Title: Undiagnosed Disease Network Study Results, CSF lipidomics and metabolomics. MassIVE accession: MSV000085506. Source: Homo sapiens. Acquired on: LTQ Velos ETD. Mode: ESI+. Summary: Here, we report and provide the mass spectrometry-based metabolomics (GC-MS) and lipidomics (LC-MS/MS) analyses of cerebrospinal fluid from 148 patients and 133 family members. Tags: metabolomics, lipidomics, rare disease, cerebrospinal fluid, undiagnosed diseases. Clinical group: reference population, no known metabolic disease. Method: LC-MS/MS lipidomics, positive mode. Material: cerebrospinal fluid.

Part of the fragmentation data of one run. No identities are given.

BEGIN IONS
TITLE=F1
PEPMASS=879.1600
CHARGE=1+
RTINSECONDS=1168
451.3846 5
509.2028 10
510.2294 7
579.4070 100
613.3091 8
669.3714 15
772.1524 5
773.1493 34
787.8906 5
789.0060 26
794.6074 77
796.5330 6
818.4872 7
819.6658 11
820.5767 8
821.5049 6
823.4757 26
841.1769 4
842.1456 7
846.8862 12
861.0314 21
862.9390 6
END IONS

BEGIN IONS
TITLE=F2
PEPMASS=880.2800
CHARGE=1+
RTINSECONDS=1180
355.0371 37
356.1095 16
357.0603 27
371.1216 6
429.1423 6
430.1875 5
431.0849 9
445.2226 5
447.1874 5
503.1669 6
504.1027 6
505.1757 11
521.0213 7
578.1412 5
579.1823 10
815.6554 11
816.5601 21
817.2541 100
END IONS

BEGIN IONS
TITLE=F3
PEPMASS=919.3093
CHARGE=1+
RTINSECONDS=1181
585.2633 7
623.0964 8
629.4388 7
756.9280 25
789.6848 10
799.6329 7
818.4786 11
831.0236 100
833.5640 74
834.5510 40
858.4764 10
859.4383 7
860.5590 9
862.5004 20
863.6100 9
875.5873 16
881.2557 7
882.6603 10
883.4658 16
900.8916 23
901.6791 8
904.3907 7
END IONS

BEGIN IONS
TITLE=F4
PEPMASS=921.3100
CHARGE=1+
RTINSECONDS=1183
297.1412 8
565.7950 9
604.0111 12
636.8204 8
653.4044 8
758.3351 10
831.3626 25
832.2625 13
833.1493 100
835.7767 14
836.6459 13
841.7441 13
858.2003 10
860.7440 18
861.5208 8
862.4149 11
863.6756 23
877.3602 9
898.7224 19
902.6885 9
903.7477 29
905.2090 13
END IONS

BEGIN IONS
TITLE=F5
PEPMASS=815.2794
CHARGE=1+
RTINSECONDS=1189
97.9367 13
101.0188 13
103.1101 14
110.0552 13
146.9818 100
168.1908 12
171.0817 12
184.0719 19
221.8351 13
277.0667 15
307.0798 15
387.0713 13
515.9818 14
517.2087 13
594.1932 13
631.5004 25
755.5107 32
756.4979 35
796.5750 82
797.5863 44
END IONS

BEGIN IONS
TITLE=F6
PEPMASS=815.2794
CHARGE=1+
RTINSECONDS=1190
755.4804 100
756.5301 74
757.6142 10
771.5964 5
772.5123 5
779.4011 5
796.7053 15
797.6195 16
END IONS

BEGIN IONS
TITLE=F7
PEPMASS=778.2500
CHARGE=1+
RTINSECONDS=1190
355.1332 20
356.1985 20
357.0669 47
358.2266 21
359.1046 22
371.1815 25
372.0909 38
373.0803 75
374.0429 44
374.9939 38
431.0681 42
433.0495 27
446.0660 31
447.0620 100
448.1099 36
449.0778 57
521.1765 42
522.1715 22
523.1876 22
524.3012 24
637.5711 33
746.6403 32
END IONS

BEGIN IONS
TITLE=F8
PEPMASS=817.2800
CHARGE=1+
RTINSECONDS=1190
97.1007 12
105.9342 6
122.8405 6
146.9818 100
157.1066 6
184.0734 20
307.6747 5
310.9837 6
466.9124 8
534.5292 6
537.1558 7
567.5235 6
602.3636 5
611.5411 25
612.5458 15
633.5230 69
634.5276 59
713.4454 7
728.9148 22
757.5158 57
758.5178 52
798.5682 9
END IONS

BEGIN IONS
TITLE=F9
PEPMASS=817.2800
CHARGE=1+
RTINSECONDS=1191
622.9799 7
697.0663 9
711.0175 31
727.0093 21
757.4955 100
758.5029 67
785.0592 11
799.1362 13
END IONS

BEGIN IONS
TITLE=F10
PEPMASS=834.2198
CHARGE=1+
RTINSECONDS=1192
124.9995 4
146.9820 37
184.0734 100
628.5393 9
649.5127 5
650.5201 27
651.5225 8
END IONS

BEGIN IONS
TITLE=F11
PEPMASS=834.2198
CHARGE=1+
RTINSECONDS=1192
184.0446 12
650.5286 18
651.6054 8
727.1370 9
773.8375 13
774.5785 100
775.6474 40
785.1614 7
799.3116 4
815.9693 5
817.1456 76
END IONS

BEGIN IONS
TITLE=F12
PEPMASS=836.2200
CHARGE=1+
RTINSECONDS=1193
184.0533 12
729.1883 6
776.5404 14
787.1334 7
800.9850 5
819.0525 100
END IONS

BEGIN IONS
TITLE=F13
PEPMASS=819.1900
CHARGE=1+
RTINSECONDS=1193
184.0734 100
262.2531 66
263.2577 4
264.2683 11
280.2647 5
635.5274 6
759.5226 11
END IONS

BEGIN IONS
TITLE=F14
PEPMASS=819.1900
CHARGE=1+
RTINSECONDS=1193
184.1249 18
262.1736 20
625.0818 14
638.6619 64
639.7423 26
640.7814 11
656.7377 21
657.6776 10
699.1048 40
711.1165 10
712.1616 18
713.1288 95
727.2641 6
727.9205 10
729.1297 91
731.1827 7
758.6828 14
759.5949 100
760.5371 25
787.1072 55
801.2000 48
803.1653 10
END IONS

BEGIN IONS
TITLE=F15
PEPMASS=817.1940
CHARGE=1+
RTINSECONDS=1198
711.0986 10
726.9869 6
757.5352 100
758.5346 44
END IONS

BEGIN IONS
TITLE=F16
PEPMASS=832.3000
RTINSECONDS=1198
281.0309 4
429.0609 7
503.0638 18
649.5236 15
741.0854 19
772.6849 5
773.5306 100
END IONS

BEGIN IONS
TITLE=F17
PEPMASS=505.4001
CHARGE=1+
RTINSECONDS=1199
221.2362 12
281.0152 100
282.2874 31
283.1042 69
300.0704 12
301.0434 13
343.1718 21
379.3628 11
407.3240 11
417.0939 42
419.9342 16
431.3539 11
443.1193 11
445.4311 19
447.2945 24
448.2209 10
461.4425 11
462.3073 11
469.5183 17
487.3615 62
488.3594 32
496.8899 54
END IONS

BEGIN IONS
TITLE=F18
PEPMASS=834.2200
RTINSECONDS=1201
184.0616 100
505.1555 4
743.1318 9
773.6541 6
774.5291 27
775.5936 7
817.0748 8
END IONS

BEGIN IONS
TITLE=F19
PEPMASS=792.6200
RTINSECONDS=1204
184.0585 13
262.2427 41
478.3380 11
612.6577 100
614.6567 10
630.6638 30
651.5788 15
663.9136 5
733.5602 5
734.6555 16
756.6646 6
774.6753 37
END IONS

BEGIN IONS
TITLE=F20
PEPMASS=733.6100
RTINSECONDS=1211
184.0804 100
185.0552 19
186.0310 7
715.7735 11
END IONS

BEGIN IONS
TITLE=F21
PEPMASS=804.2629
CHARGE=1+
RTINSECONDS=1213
237.0818 17
754.6082 12
755.2587 100
END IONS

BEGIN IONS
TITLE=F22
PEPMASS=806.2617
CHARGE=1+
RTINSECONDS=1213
237.0796 100
238.0800 27
239.0760 27
311.0980 6
END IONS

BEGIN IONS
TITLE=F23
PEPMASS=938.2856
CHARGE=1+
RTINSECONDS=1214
147.0657 5
149.0451 17
207.0321 5
221.0849 9
223.0641 14
225.0433 11
237.0796 72
266.9993 21
281.0515 36
285.0100 34
299.0620 21
341.0180 54
355.0700 100
359.0287 33
371.1008 4
415.0377 7
429.0892 11
END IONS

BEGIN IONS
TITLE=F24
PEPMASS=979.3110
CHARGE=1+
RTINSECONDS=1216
356.2824 29
479.4227 26
552.3377 26
612.9135 24
617.5377 35
659.6215 23
683.1635 24
714.2593 26
757.2422 29
760.7804 41
782.6755 35
790.7398 26
799.5768 22
858.6292 25
886.2644 51
903.3268 27
904.0081 35
910.6821 36
931.8363 34
940.7261 100
948.6966 32
961.1887 38
END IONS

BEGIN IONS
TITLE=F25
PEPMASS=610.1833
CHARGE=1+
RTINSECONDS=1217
147.0658 5
149.0450 15
221.0846 33
239.0954 8
266.9994 13
281.0516 21
285.0101 20
299.0620 12
355.0702 100
400.9851 16
415.0372 11
418.9958 4
END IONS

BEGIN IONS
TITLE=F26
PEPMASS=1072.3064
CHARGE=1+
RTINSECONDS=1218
267.3242 5
281.1375 13
341.1666 6
342.1012 10
355.1358 16
356.0948 5
429.2086 16
430.2185 8
445.5417 14
502.9789 6
504.0981 14
822.6278 7
1022.2924 11
1036.6456 8
1038.2826 100
END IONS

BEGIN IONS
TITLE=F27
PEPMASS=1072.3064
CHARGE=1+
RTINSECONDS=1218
267.1195 8
281.0533 22
325.0953 9
340.9851 18
355.1229 39
429.0930 26
445.0335 24
503.3266 31
504.3181 7
577.1337 12
725.4380 5
1035.2867 9
1036.3904 17
1037.3691 100
END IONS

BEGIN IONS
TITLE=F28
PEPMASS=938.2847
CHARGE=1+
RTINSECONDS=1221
149.0446 12
207.0318 5
221.0856 9
223.0643 13
225.0437 14
237.0797 75
266.9988 26
281.0515 34
285.0096 32
299.0619 19
341.0180 53
355.0701 100
359.0290 32
429.0912 10
461.2133 4
803.7336 5
END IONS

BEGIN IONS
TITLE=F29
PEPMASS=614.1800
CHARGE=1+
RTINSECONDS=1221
223.0491 5
283.0705 6
355.0608 20
356.0737 29
357.0319 100
358.0432 45
359.0517 67
373.0760 5
581.2160 11
597.0375 7
END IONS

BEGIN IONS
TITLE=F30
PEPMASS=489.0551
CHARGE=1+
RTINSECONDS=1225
147.0649 6
149.0453 13
400.9849 100
418.9954 26
END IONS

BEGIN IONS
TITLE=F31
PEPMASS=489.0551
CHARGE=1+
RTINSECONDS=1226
400.9665 100
402.0195 12
419.0649 5
471.3395 9
END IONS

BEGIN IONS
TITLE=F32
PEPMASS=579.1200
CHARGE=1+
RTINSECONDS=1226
176.2278 15
221.0783 100
221.9585 30
223.1137 54
264.2739 23
281.2192 22
282.0886 13
283.1176 37
296.2396 32
298.0704 14
301.0263 25
355.1152 69
356.0544 29
357.1382 83
357.8907 17
412.8141 17
415.1115 24
451.2801 28
491.1401 50
542.3876 15
560.5026 29
561.4494 31
END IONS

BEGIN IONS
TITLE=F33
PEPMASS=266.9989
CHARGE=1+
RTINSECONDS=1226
123.1201 23
129.1600 5
135.1765 8
151.1823 11
166.0926 7
169.1537 28
176.1935 9
177.2227 10
179.1875 18
191.2442 12
193.1482 8
195.2433 5
205.1329 9
207.1398 26
210.1429 5
211.1248 11
225.2554 6
230.2526 10
231.2056 13
249.1645 100
252.0931 19
253.0904 10
END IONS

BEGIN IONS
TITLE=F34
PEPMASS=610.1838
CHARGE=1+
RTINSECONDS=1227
147.0658 5
149.0450 14
221.0846 33
239.0955 8
266.9992 12
281.0515 23
285.0100 21
299.0619 12
355.0701 100
400.9851 16
415.0371 11
418.9951 4
END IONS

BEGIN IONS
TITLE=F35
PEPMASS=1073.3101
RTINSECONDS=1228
325.1591 7
342.1473 6
355.0590 16
356.2743 9
371.1288 14
416.1804 6
430.1556 14
503.1843 5
504.3059 16
576.1790 5
810.7492 7
979.7959 12
1036.5659 12
1038.1473 100
END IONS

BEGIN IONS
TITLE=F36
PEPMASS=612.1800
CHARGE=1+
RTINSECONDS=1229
147.0658 6
149.0448 21
221.0845 37
222.0857 10
223.0810 15
239.0949 8
266.9995 12
268.9961 10
281.0514 19
282.0519 8
283.0494 15
285.0100 18
286.0104 8
287.0071 16
299.0621 10
301.0595 8
355.0699 68
356.0710 38
357.0681 100
400.9871 5
402.9830 20
417.0344 15
END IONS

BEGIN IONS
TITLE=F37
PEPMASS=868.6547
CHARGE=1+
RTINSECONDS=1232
111.0619 18
146.9817 100
171.9962 14
184.0761 18
274.6979 14
295.0186 14
330.1422 19
481.3087 15
504.3443 44
506.3555 23
526.3325 74
593.7091 14
600.4938 25
603.5222 20
625.5197 48
635.2402 15
710.3699 16
724.5030 26
749.5411 18
757.3685 14
803.0837 15
840.0303 15
END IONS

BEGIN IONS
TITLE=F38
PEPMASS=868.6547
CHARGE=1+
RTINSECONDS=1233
504.4026 6
506.3528 5
526.3636 10
783.5606 27
808.6232 34
809.5695 16
810.6121 100
832.5913 11
833.7212 11
END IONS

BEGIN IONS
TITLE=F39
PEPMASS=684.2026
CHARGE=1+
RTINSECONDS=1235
97.1350 5
100.9645 4
124.0986 4
147.0659 35
149.0449 85
167.0552 8
207.0334 10
221.0845 100
225.0428 25
239.0951 26
242.8386 4
266.9991 12
281.0509 20
285.0104 15
299.0622 11
341.0180 38
355.0699 28
359.0291 25
400.9849 66
418.9956 18
475.0052 30
END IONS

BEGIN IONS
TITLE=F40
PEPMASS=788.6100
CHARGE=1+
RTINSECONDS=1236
184.0175 100
185.0170 25
186.0048 10
END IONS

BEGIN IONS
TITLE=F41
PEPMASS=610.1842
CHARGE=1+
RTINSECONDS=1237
147.0659 5
149.0451 14
221.0847 34
239.0955 8
266.9993 13
281.0516 21
285.0101 21
299.0621 13
355.0703 100
400.9851 16
415.0375 10
END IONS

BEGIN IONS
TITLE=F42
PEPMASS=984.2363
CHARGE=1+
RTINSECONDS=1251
771.0829 7
787.1979 12
808.7163 14
845.1473 12
859.2460 5
861.1469 9
876.5292 12
877.2235 31
924.6047 4
926.6459 12
933.1373 38
948.0411 7
949.1896 100
965.8453 5
END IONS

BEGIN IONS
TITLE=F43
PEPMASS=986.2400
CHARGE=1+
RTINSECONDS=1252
773.0640 6
788.2269 6
789.1414 9
808.7951 9
809.7057 6
847.1589 15
861.1218 5
863.1835 8
877.3965 5
878.3864 11
879.1362 43
928.5926 5
935.1160 39
950.5901 30
951.2195 100
968.6532 5
969.2786 4
END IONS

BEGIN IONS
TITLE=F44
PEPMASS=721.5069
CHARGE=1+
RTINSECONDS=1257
184.0635 19
185.1406 4
585.6824 4
596.6223 7
597.6755 4
607.1249 6
633.2396 3
635.9542 3
637.0920 4
643.6337 4
661.4590 9
662.7307 4
663.4636 29
664.3612 3
678.4172 4
685.6979 4
692.6755 3
703.6349 7
704.4741 9
705.5377 21
713.1353 4
721.5076 100
END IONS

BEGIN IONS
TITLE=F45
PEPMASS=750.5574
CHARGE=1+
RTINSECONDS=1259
184.0734 100
185.0771 20
186.0778 7
END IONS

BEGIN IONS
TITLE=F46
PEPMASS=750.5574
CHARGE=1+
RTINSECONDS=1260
184.0381 100
185.0597 23
186.1503 6
359.1219 5
392.3362 4
609.6486 5
625.6000 23
626.6044 27
663.6132 16
732.6499 7
END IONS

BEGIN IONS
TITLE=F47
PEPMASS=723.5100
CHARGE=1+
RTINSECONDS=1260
599.5450 23
663.5063 46
664.5318 100
705.5486 16
706.7028 18
END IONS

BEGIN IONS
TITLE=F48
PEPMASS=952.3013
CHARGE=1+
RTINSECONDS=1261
92.0123 5
121.8876 4
149.0452 17
149.8113 5
207.0318 6
221.0839 10
223.0638 15
225.0429 18
251.0949 6
266.9991 26
281.0509 32
285.0101 41
299.0620 20
341.0181 59
355.0701 100
359.0289 38
383.1245 5
429.0898 10
496.2506 6
608.7583 4
926.9793 4
END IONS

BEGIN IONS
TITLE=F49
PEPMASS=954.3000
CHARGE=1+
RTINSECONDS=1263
281.0463 6
341.0716 7
355.0767 30
356.0707 11
357.0264 11
371.1542 6
429.0164 44
430.0530 28
431.0596 46
445.1476 8
446.1697 4
447.0602 8
503.1541 4
505.2272 5
521.1309 5
653.1528 7
889.2628 7
890.4276 32
891.2150 100
896.6475 4
END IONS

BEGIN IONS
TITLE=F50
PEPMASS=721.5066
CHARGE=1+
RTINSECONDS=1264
184.1704 100
185.0307 22
405.0640 7
415.1823 4
449.3642 6
454.3011 4
475.3494 5
533.1853 4
599.2608 9
639.1844 7
663.6016 8
665.4413 9
703.4805 11
709.6950 27
END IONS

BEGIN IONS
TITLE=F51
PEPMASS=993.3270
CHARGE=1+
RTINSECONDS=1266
740.6732 35
741.7604 36
796.7556 49
810.5363 32
830.9233 26
834.9183 25
848.7360 44
852.7320 53
876.8537 26
898.9594 47
905.2208 40
907.6071 34
908.5506 100
911.0601 27
932.7928 93
933.8160 46
934.7881 63
935.7300 26
944.1250 28
948.8282 46
974.7672 34
975.8420 100
END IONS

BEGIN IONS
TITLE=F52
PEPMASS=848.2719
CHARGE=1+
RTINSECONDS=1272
149.0451 11
184.0734 26
223.0641 12
225.0431 9
266.9993 17
281.0515 32
285.0098 26
299.0615 15
341.0181 38
355.0701 100
359.0287 24
371.1038 6
429.0901 9
END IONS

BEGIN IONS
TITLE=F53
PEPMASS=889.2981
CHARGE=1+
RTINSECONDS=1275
184.0385 88
506.3973 41
507.3762 27
603.2911 16
604.2816 100
605.3225 34
766.6493 32
768.6860 66
769.7410 50
792.6873 19
803.6139 19
804.6580 20
807.9190 21
828.6455 20
829.5698 21
830.9111 19
831.7292 38
850.7690 31
851.7919 24
852.6077 26
870.5759 28
871.6346 23
END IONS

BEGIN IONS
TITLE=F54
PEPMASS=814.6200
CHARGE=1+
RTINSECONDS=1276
184.0635 100
185.0309 25
186.0647 11
771.5532 9
END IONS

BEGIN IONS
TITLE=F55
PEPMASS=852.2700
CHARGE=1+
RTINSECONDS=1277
355.1855 8
356.1129 7
357.1039 17
358.0126 7
371.0878 17
372.1331 19
373.1599 30
374.1019 11
375.0494 6
431.2075 12
433.1136 6
445.1094 11
446.2462 11
447.1537 28
448.2092 12
449.2074 16
669.6262 9
766.6163 43
767.7293 100
792.6253 93
793.7100 59
794.5800 8
END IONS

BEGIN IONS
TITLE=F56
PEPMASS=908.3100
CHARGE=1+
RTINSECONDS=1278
280.9457 6
355.0271 43
356.0432 24
357.0366 31
371.0966 6
429.0428 7
429.9941 6
431.1080 9
445.0824 6
446.1612 5
447.1334 6
503.0585 10
504.0363 7
505.1386 16
578.0743 7
579.0775 11
801.2971 6
815.2622 5
816.3331 27
817.1600 100
822.5521 4
END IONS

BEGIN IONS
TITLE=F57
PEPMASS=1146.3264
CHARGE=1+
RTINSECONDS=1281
281.0457 10
340.9402 8
355.1089 16
356.0941 6
358.9457 8
371.1500 5
372.1463 4
429.0663 25
430.0763 11
445.3599 12
446.3082 8
502.9903 9
1110.8379 18
1112.0905 100
1112.8295 7
END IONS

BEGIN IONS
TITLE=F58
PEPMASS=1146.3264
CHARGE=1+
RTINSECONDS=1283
267.0567 6
281.0258 10
341.0786 5
354.9979 37
429.0662 41
445.1025 11
503.0964 19
576.9595 5
650.9182 4
1095.2072 8
1109.8843 10
1110.5142 13
1111.2610 100
END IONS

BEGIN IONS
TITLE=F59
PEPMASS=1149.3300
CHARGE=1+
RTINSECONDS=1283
355.1470 12
356.2419 5
357.0878 10
360.0326 4
371.1610 4
429.1309 11
430.1629 15
431.1354 9
446.2129 6
504.1275 5
505.0430 7
1113.0446 10
1114.2700 100
END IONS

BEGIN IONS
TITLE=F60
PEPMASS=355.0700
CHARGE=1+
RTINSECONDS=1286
267.0261 100
268.9482 7
284.9895 25
339.0575 6
END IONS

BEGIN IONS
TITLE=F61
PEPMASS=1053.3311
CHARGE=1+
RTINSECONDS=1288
355.2404 31
382.1727 42
460.9195 22
503.4994 47
527.1568 16
770.6705 21
803.1097 59
820.7165 20
844.6159 54
867.9316 36
918.3676 16
926.7922 40
956.9347 23
966.0461 45
972.4728 54
996.4355 39
1012.9085 28
1024.8933 100
1027.4242 22
1036.7521 79
1037.3612 32
1039.6791 38
END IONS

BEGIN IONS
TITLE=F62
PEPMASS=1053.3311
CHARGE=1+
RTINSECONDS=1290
397.3294 41
595.9512 23
732.5589 69
755.8431 33
768.6143 50
770.4064 40
785.6585 50
811.6254 28
823.0850 22
833.7711 72
874.6254 45
925.6811 26
933.3831 42
965.1546 100
968.5582 89
973.8561 52
993.7225 50
1006.7740 41
1009.8559 25
1012.0219 44
1024.0643 49
1036.0916 96
END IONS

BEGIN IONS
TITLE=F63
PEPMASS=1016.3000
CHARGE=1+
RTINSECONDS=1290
144.9022 16
149.0457 37
225.0391 21
237.0797 100
238.0784 30
239.0763 31
266.9997 33
281.0532 44
285.0103 59
286.0123 31
287.0084 28
299.0617 28
341.0182 40
342.0169 35
343.0165 44
355.0697 71
356.0708 48
357.0682 86
361.0254 25
726.7439 18
734.9418 18
END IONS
